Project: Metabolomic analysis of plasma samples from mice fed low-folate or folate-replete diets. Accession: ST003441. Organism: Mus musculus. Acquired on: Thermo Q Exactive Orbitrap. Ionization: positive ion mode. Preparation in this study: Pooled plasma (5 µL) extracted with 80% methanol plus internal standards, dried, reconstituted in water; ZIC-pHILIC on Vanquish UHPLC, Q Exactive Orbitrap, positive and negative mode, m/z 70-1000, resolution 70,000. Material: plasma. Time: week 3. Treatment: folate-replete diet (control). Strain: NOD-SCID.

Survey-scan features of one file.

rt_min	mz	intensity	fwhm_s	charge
2.94	85.076	6.4e5	8	-
2.94	208.154	2.6e5	26	-
2.94	103.087	2.3e5	17	-
2.94	212.081	1.4e5	47	-
2.94	212.128	1.1e5	54	-
2.94	140.071	1.1e5	28	-
2.94	244.227	9.2e4	19	-
2.94	184.097	8.9e4	28	-
2.94	243.134	8.6e4	29	-
2.94	380.173	7.7e4	14	-
2.94	283.165	7.3e4	41	-
2.94	304.211	7.2e4	7	-
2.94	242.175	7.2e4	11	-
2.96	206.175	2.8e5	18	-
2.96	84.508	1.8e5	5	-
2.96	101.071	1.7e5	27	-
2.96	203.176	1.7e5	26	-
2.96	178.107	1.4e5	17	-
2.96	155.081	1.4e5	25	-
2.96	127.087	1.0e5	29	-
2.96	90.177	1.0e5	8	-
2.98	127.050	5.7e5	16	-
2.98	402.212	4.1e5	13	1
2.98	212.178	1.6e5	51	-
2.98	123.092	1.5e5	52	-
2.98	146.060	1.2e5	23	-
2.98	401.247	9.2e4	29	-
2.98	251.047	7.7e4	24	-
3.00	180.066	5.0e5	18	-
3.00	251.102	4.9e5	25	1
3.00	105.033	4.0e5	18	-
3.00	827.747	1.4e5	20	-
3.00	157.097	1.0e5	68	-
3.00	768.587	9.1e4	49	-
3.00	212.077	8.9e4	13	-
3.00	267.134	8.9e4	25	-
3.00	141.091	8.7e4	53	-
3.00	185.117	7.6e4	25	-
3.02	250.051	5.9e5	80	-
3.02	144.066	4.5e5	24	-
3.02	118.065	3.2e5	25	-
3.02	235.119	3.1e5	16	-
3.02	135.117	7.2e4	26	-
3.02	253.180	7.2e4	14	-
3.04	181.061	1.5e5	19	-
3.04	124.052	1.3e5	8	-
3.04	186.149	8.1e4	25	-
3.04	174.058	7.7e4	16	-
3.06	83.060	5.1e5	58	-
3.06	175.048	1.8e5	11	-
3.06	314.180	1.6e5	26	-
3.06	237.123	1.3e5	22	-
3.06	170.081	1.0e5	30	-
3.06	98.060	9.5e4	76	-
3.06	833.423	8.6e4	16	-
3.06	331.002	8.3e4	31	-
3.06	146.063	8.1e4	12	-
3.06	89.618	8.0e4	14	-
3.06	152.082	7.2e4	39	-
3.08	177.066	4.2e5	11	-
3.08	157.170	3.1e5	37	-
3.08	192.069	2.9e5	25	-
3.08	264.123	1.6e5	22	-
3.08	259.165	8.5e4	11	-
3.08	801.681	8.0e4	37	-
3.10	212.106	3.4e5	109	-
3.10	200.083	2.3e5	14	-
3.10	167.107	2.3e5	28	-
3.10	828.417	1.2e5	24	3
3.10	186.113	1.1e5	59	-
3.10	162.055	7.8e4	11	-
3.10	139.112	7.4e4	14	-
3.12	95.060	9.5e5	16	-
3.12	369.351	6.3e5	133	-
3.12	86.060	5.8e5	17	-
3.12	280.154	5.3e5	22	-
3.12	142.123	4.5e5	30	-
3.12	150.058	3.9e5	14	-
3.12	159.092	2.8e5	12	-
3.12	233.113	2.1e5	34	-
3.12	153.091	2.1e5	30	-
3.12	140.034	2.0e5	16	-
3.12	84.508	1.5e5	16	-
3.12	229.119	1.4e5	31	-
3.12	277.118	1.1e5	14	-
3.12	193.095	9.5e4	55	-
3.12	135.080	9.5e4	30	-
3.12	177.055	8.8e4	7	-
3.12	228.123	8.3e4	119	-
3.12	90.177	8.1e4	8	-
3.12	259.108	7.8e4	16	-
3.14	148.097	8.4e5	5	-
3.14	205.097	2.3e5	17	-
3.14	220.108	2.3e5	17	-
3.14	220.137	1.7e5	14	-
3.14	97.040	9.7e4	54	-
3.14	154.097	9.5e4	13	-
3.14	212.112	7.6e4	28	-
3.14	149.096	7.3e4	23	-
3.16	270.315	7.5e5	65	-
3.16	239.175	5.1e5	22	1
3.16	229.097	2.9e5	17	-
3.16	225.110	1.7e5	29	-
3.16	296.149	8.3e4	7	-
3.16	120.066	7.8e4	25	-
3.18	201.102	5.4e5	17	-
3.18	124.112	2.8e5	29	-
3.18	269.090	1.8e5	13	-
3.18	126.055	1.6e5	14	-
3.18	176.118	1.4e5	19	-
3.18	122.060	1.3e5	16	-
3.18	227.103	8.9e4	31	-
3.18	135.055	7.6e4	19	-
3.20	188.071	4.6e5	16	-
3.20	192.087	4.5e5	13	-
3.20	179.104	2.6e5	12	-
3.20	228.232	2.3e5	42	-
3.20	828.082	2.2e5	13	-
3.20	441.224	1.6e5	26	-
3.20	281.158	9.4e4	24	-
3.20	166.123	8.0e4	119	-
3.22	203.110	1.3e5	24	-
3.22	152.107	1.1e5	31	-
3.22	137.071	8.2e4	41	-
3.22	212.033	8.0e4	53	-
3.22	195.088	7.4e4	14	-
3.24	104.071	6.6e5	140	-
3.24	154.086	5.0e5	13	-
3.26	112.087	9.6e5	96	-
3.26	126.103	6.1e5	122	-
3.26	137.082	1.8e5	35	-
3.26	242.223	1.6e5	47	-
3.26	136.087	1.5e5	20	-
3.26	138.103	1.4e5	7	-
3.26	202.050	8.2e4	13	-
3.26	190.086	8.0e4	17	-
3.26	165.077	7.9e4	13	-
3.26	254.140	7.4e4	10	-
3.26	133.086	7.2e4	7	-
3.28	271.319	1.7e5	63	-
3.28	250.093	1.0e5	16	-
3.30	112.076	1.2e5	24	-
3.30	210.111	1.1e5	47	-
3.30	816.642	8.3e4	23	-
3.30	289.248	7.9e4	18	-
3.30	169.097	7.6e4	53	-
3.30	304.899	7.2e4	26	-
3.32	128.071	7.8e5	26	-
3.32	85.076	3.1e5	5	-
3.32	272.185	1.7e5	26	-
3.32	223.118	1.7e5	32	-
3.32	128.953	1.6e5	67	-
3.32	84.508	1.3e5	18	-
3.34	188.128	3.4e5	29	-
3.34	244.154	1.3e5	26	-
3.34	169.086	7.7e4	6	-
3.36	391.157	8.1e4	40	-
3.38	253.128	2.1e5	32	-
3.38	184.170	8.2e4	35	-
3.38	887.562	7.2e4	22	-
3.40	84.396	1.1e5	41	-
3.42	140.082	2.3e5	58	-
3.42	149.071	1.5e5	20	-
3.42	209.129	8.0e4	42	-
3.42	187.108	8.0e4	47	-
3.44	95.060	1.0e6	13	-
3.44	85.076	3.3e5	5	-
3.44	167.082	2.9e5	45	-
3.44	248.029	8.7e4	18	-
3.44	240.123	7.9e4	35	-
3.46	114.128	2.1e5	23	-
3.46	188.092	1.6e5	23	-
3.48	234.095	1.1e5	17	-
3.48	204.066	9.3e4	12	-
3.48	120.056	7.1e4	20	-
3.50	160.133	5.3e5	20	-
3.50	167.034	9.3e4	80	-
3.50	195.088	7.4e4	6	-
3.52	293.170	7.1e4	12	-
3.54	185.092	8.6e5	22	1
3.54	233.092	6.0e5	19	-
3.54	211.144	4.0e5	23	-
3.54	127.039	3.6e5	17	-
3.54	195.076	3.0e5	22	-
3.54	103.087	3.0e5	5	-
3.54	245.149	2.2e5	43	-
3.54	263.102	2.0e5	25	-
3.54	242.284	1.7e5	49	-
3.54	125.107	1.6e5	84	-
3.54	172.072	1.2e5	11	-
3.54	138.103	8.5e4	11	-
3.54	159.113	7.7e4	16	-
3.54	526.377	7.3e4	11	-
3.56	112.051	8.0e5	18	-
3.56	130.065	3.8e5	59	-
3.56	279.134	1.7e5	45	-
3.56	229.199	9.7e4	56	-
3.56	497.191	7.8e4	17	-
3.56	123.080	7.3e4	16	-
3.58	308.085	2.7e5	17	-
3.58	250.988	1.3e5	138	-
3.58	232.166	9.7e4	11	-
3.60	827.748	1.5e5	16	-
3.60	232.145	1.1e5	19	-
3.62	109.032	1.2e5	13	-
3.62	905.592	7.1e4	19	-
3.64	85.028	1.6e5	16	-
3.64	120.044	1.5e5	14	-
3.64	212.109	1.5e5	88	-
3.64	90.066	1.2e5	19	-
3.64	87.511	1.2e5	8	-
3.64	263.139	1.2e5	41	-
3.64	232.166	1.1e5	13	-
3.64	84.508	1.0e5	10	-
3.64	283.165	7.7e4	59	-
3.64	121.028	7.3e4	57	-
3.66	118.086	9.0e5	51	-
3.66	121.040	3.6e5	17	-
3.66	142.086	3.3e5	37	-
3.66	240.102	2.8e5	18	-
3.66	113.071	2.1e5	30	-
3.66	405.199	2.1e5	107	-
3.66	211.169	1.1e5	194	-
3.66	774.597	7.5e4	13	-
3.68	95.060	9.3e5	59	-
3.68	377.145	1.8e5	27	-
3.68	113.035	1.4e5	16	-
3.68	173.081	1.2e5	40	-
3.68	141.066	1.1e5	22	-
3.68	132.102	1.1e5	23	-
3.68	107.070	7.3e4	44	-
3.68	90.055	7.2e4	46	-
3.70	204.123	8.8e5	30	1
3.70	319.165	1.6e5	33	-
3.72	229.155	2.4e5	42	-
3.72	205.118	1.6e5	18	-
3.72	168.102	7.4e4	78	-
3.72	877.802	7.3e4	17	-
3.74	304.899	7.2e4	18	-
3.74	232.139	7.2e4	17	-
3.74	462.146	7.1e4	53	-
3.76	118.123	3.9e5	18	-
3.76	233.151	7.6e4	25	-
3.78	151.061	3.7e5	23	-
3.78	151.116	7.6e4	19	-
3.78	195.088	7.4e4	75	-
3.80	283.103	9.4e4	16	-
3.84	271.074	9.7e5	24	1
3.84	150.112	8.7e5	23	-
3.84	98.071	5.7e5	5	-
3.84	103.087	3.1e5	12	-
3.84	128.082	2.0e5	10	-
3.84	172.072	1.8e5	6	-
3.84	125.082	1.8e5	47	-
3.84	828.416	1.4e5	8	-
3.84	175.148	9.2e4	97	-
3.84	215.103	8.2e4	102	-
3.84	143.154	8.1e4	37	-
3.84	257.165	8.0e4	110	-
3.86	151.097	1.9e5	10	-
3.86	261.121	1.4e5	62	-
3.86	312.130	1.3e5	20	-
3.86	84.508	9.6e4	27	-
3.86	241.093	8.2e4	17	-
3.86	180.088	7.5e4	23	-
3.88	137.046	7.4e5	6	-
3.88	396.916	1.4e5	40	-
3.88	178.108	9.1e4	22	-
3.88	212.075	7.1e4	21	-
3.90	124.039	2.4e5	22	-
3.90	282.010	1.2e5	11	-
3.90	212.015	1.2e5	16	-
3.92	120.066	1.4e5	23	-
3.92	202.017	8.7e4	12	-
3.92	189.123	7.8e4	41	-
3.94	209.102	1.5e5	32	-
3.94	97.076	1.3e5	51	-
3.94	84.056	1.1e5	82	-
3.94	142.097	9.0e4	122	-
3.96	874.783	1.3e5	123	-
3.98	275.075	8.8e4	14	-
3.98	170.064	8.3e4	38	-
3.98	187.108	7.5e4	41	-
4.00	231.134	2.5e5	38	-
4.00	90.065	9.3e4	6	-
4.00	900.798	8.9e4	32	-
4.00	356.041	8.4e4	13	-
4.02	876.798	1.5e5	23	1
4.04	169.061	7.3e5	27	-
4.04	253.093	4.7e5	18	1
4.04	160.076	1.4e5	15	-
4.04	84.396	8.9e4	13	-
4.04	156.042	8.7e4	7	-
4.06	257.980	6.0e5	15	-
4.06	313.175	4.1e5	205	-
4.06	265.097	2.5e5	8	-
4.06	188.071	1.9e5	15	-
4.06	391.960	1.3e5	96	-
4.06	151.087	1.3e5	43	-
4.06	690.616	1.1e5	49	-
4.06	139.075	9.3e4	60	-
4.06	875.786	9.2e4	84	-
4.06	191.067	9.1e4	29	-
4.06	255.134	8.2e4	55	-
4.06	430.380	8.1e4	27	-
4.06	735.512	8.1e4	11	-
4.06	247.087	7.8e4	7	-
4.08	384.221	2.0e5	111	-
4.08	133.052	1.9e5	12	-
4.08	276.180	1.2e5	25	-
4.08	175.087	1.0e5	12	-
4.08	336.180	8.7e4	79	-
4.08	177.055	7.1e4	46	-
4.10	273.954	1.4e5	15	-
4.10	318.938	1.3e5	17	-
4.10	469.068	1.0e5	18	-
4.10	256.118	9.7e4	32	-
4.12	151.098	2.2e5	5	-
4.12	137.082	1.7e5	9	-
4.12	268.104	1.1e5	18	-
4.12	254.102	1.0e5	18	-
4.12	188.164	9.8e4	33	-
4.12	163.098	9.3e4	54	-
4.14	136.076	6.8e5	23	-
4.14	110.071	2.3e5	101	-
4.14	122.071	1.3e5	9	-
4.14	138.103	1.3e5	9	-
4.14	827.748	1.2e5	42	-
4.14	212.128	1.1e5	24	-
4.16	182.081	3.8e5	20	-
4.16	257.113	3.0e5	20	-
4.16	225.123	8.2e4	59	-
4.16	313.983	7.9e4	15	-
4.18	224.092	7.9e5	20	1
4.18	178.086	3.1e5	23	-
4.18	74.060	2.0e5	173	-
4.18	262.201	1.7e5	20	-
4.18	156.102	1.5e5	41	-
4.18	218.082	1.2e5	24	-
4.18	165.055	8.9e4	23	-
4.18	128.107	8.4e4	31	-
4.20	243.134	1.1e5	38	-
4.20	261.144	1.1e5	35	-
4.22	180.102	1.1e5	66	-
4.24	85.076	4.9e5	6	-
4.24	246.073	1.3e5	17	-
4.24	227.103	1.2e5	56	-
4.26	190.107	1.6e5	53	-
4.26	258.108	1.6e5	19	-
4.26	179.093	8.0e4	35	-
4.28	172.097	4.2e5	31	-
4.28	112.051	3.8e5	20	-
4.28	143.082	1.4e5	126	-
4.30	290.134	8.6e4	30	-
4.36	154.050	8.1e4	18	-
4.38	212.081	1.3e5	72	-
4.38	188.038	9.0e4	17	-
4.38	180.077	8.3e4	16	-
4.38	84.508	7.5e4	32	-
4.38	123.040	7.4e4	41	-
4.40	126.066	9.5e5	22	-
4.40	304.899	7.5e4	42	-
4.41	136.062	2.8e5	18	-
4.43	117.091	7.3e5	61	-
4.43	100.076	3.5e5	36	-
4.43	271.092	3.3e5	18	-
4.43	115.058	2.0e5	22	-
4.43	220.133	7.8e4	40	-
4.45	217.118	2.8e5	26	-
4.45	176.038	2.3e5	17	-
4.45	212.175	1.5e5	16	-
4.45	98.060	8.7e4	42	-
4.45	242.113	8.6e4	24	-
4.48	212.105	2.9e5	14	-
4.48	160.097	2.7e5	37	-
4.48	115.075	9.7e4	54	-
4.48	212.079	8.1e4	31	-
4.50	112.076	1.1e5	24	-
4.50	169.086	7.5e4	8	-
4.52	115.087	2.9e5	12	-
4.52	281.074	8.3e4	13	-
4.52	96.044	8.0e4	29	-
4.54	242.100	8.5e5	30	-
4.54	192.102	1.4e5	25	-
4.54	176.031	1.4e5	7	-
4.54	212.015	1.3e5	7	-
4.54	173.117	1.1e5	140	-
4.54	87.510	7.9e4	26	-
4.56	158.081	3.0e5	50	-
4.56	164.092	2.2e5	20	-
4.56	176.152	1.8e5	12	-
4.56	420.331	1.2e5	63	-
4.56	152.057	9.1e4	20	-
4.56	169.122	7.1e4	28	-
4.58	202.107	5.8e5	32	1
4.58	139.042	2.2e5	18	-
4.58	296.149	1.6e5	29	-
4.58	305.124	1.3e5	26	-
4.58	324.091	1.3e5	36	-
4.60	176.082	2.2e5	32	-
